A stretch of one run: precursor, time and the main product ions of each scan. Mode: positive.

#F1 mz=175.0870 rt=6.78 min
* 132.2222 | 533
* 132.2295 | 1000
* 132.2368 | 733

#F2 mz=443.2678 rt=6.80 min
* 156.0372 | 662
* 158.1068 | 390
* 159.1066 | 714
* 184.1255 | 584
* 224.8825 | 559
* 241.2765 | 624
* 244.1459 | 416
* 283.2379 | 299
* 297.0959 | 1000
* 320.1774 | 455
* 326.9635 | 766
* 337.1594 | 636
* 338.2916 | 844
* 405.2711 | 520
* 411.4058 | 312
* 411.4830 | 468

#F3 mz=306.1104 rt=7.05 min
* 95.9436 | 130
* 95.9499 | 208
* 95.9561 | 143
* 109.0874 | 792
* 123.1170 | 896
* 131.0927 | 1000
* 133.1074 | 701
* 165.0656 | 792
* 245.1990 | 559

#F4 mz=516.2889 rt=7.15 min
* 98.1019 | 436
* 98.1082 | 807
* 98.1145 | 693
* 132.9609 | 919
* 136.0471 | 807
* 148.0576 | 791
* 166.0708 | 581
* 204.0631 | 1000
* 208.0929 | 903
* 211.0627 | 532
* 220.0607 | 597
* 291.7234 | 661
* 298.0490 | 693
* 321.1441 | 742
* 376.1877 | 984
* 382.1238 | 661
* 430.0731 | 661
* 461.9373 | 791

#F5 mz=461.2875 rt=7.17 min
* 108.0683 | 366
* 133.1074 | 986
* 173.0673 | 747
* 203.0030 | 521
* 223.1050 | 930
* 227.1933 | 831
* 239.1306 | 408
* 241.1088 | 817
* 259.1257 | 831
* 271.1837 | 873
* 282.1914 | 634
* 286.1743 | 549
* 300.0590 | 831
* 331.2034 | 591
* 332.1634 | 1000
* 382.0990 | 366
* 411.3800 | 394
* 411.4058 | 394
* 411.4831 | 338

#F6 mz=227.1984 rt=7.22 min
* 97.9761 | 145
* 97.9824 | 526
* 97.9887 | 803
* 97.9950 | 553
* 98.0013 | 237
* 98.0076 | 132
* 112.1131 | 1000
* 117.9849 | 566
* 121.0888 | 553
* 125.0768 | 619
* 128.1497 | 197

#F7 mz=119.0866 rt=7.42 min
* 103.0442 | 514
* 103.0506 | 1000
* 103.0571 | 914
* 103.0635 | 428
* 103.0700 | 200
* 103.0764 | 129

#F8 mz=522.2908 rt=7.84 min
* 111.0999 | 654
* 133.0195 | 457
* 198.8259 | 629
* 200.1715 | 1000
* 278.1199 | 864
* 305.0745 | 543
* 362.9771 | 766
* 370.7137 | 716
* 374.1211 | 370
* 391.1779 | 593
* 411.4057 | 247
* 418.1318 | 395
* 439.3157 | 358
* 489.0655 | 531

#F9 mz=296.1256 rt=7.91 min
* 115.9654 | 740
* 167.0791 | 685
* 207.0406 | 753
* 208.0288 | 1000
* 225.0730 | 767
* 265.0170 | 548
* 266.9747 | 603
* 283.0242 | 603

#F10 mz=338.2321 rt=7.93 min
* 131.0345 | 922
* 145.0819 | 416
* 157.0703 | 922
* 186.2343 | 1000
* 195.1267 | 688
* 233.1092 | 468
* 281.0723 | 701

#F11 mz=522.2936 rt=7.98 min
* 176.9996 | 1000
* 227.2029 | 762
* 234.0896 | 841
* 282.1274 | 937
* 341.2183 | 635
* 363.1829 | 698
* 369.1989 | 556
* 383.1923 | 540
* 411.4057 | 317
* 411.4830 | 508
* 412.2693 | 698
* 441.2214 | 222
* 441.7686 | 762
* 486.4145 | 905
* 519.2086 | 793

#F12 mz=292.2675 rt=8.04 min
* 105.0460 | 1000
* 124.9348 | 143
* 198.9961 | 71

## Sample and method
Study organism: Fungi
Instrument: micrOTOF
Preparation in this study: Crude extracts of fungal pure cultures analysed by UPLC-HR-ESI-MS/MS on a micrOTOF instrument.
Sample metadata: material: crude extract of pure culture; method: UPLC-HR-ESI-MS/MS micrOTOF; setting: root endosphere of plants, Europe
Data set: Metabolomics-based chemotaxonomy of root endophytic fungi - UPLC-HR-ESI-MS/MS dataset
Accession: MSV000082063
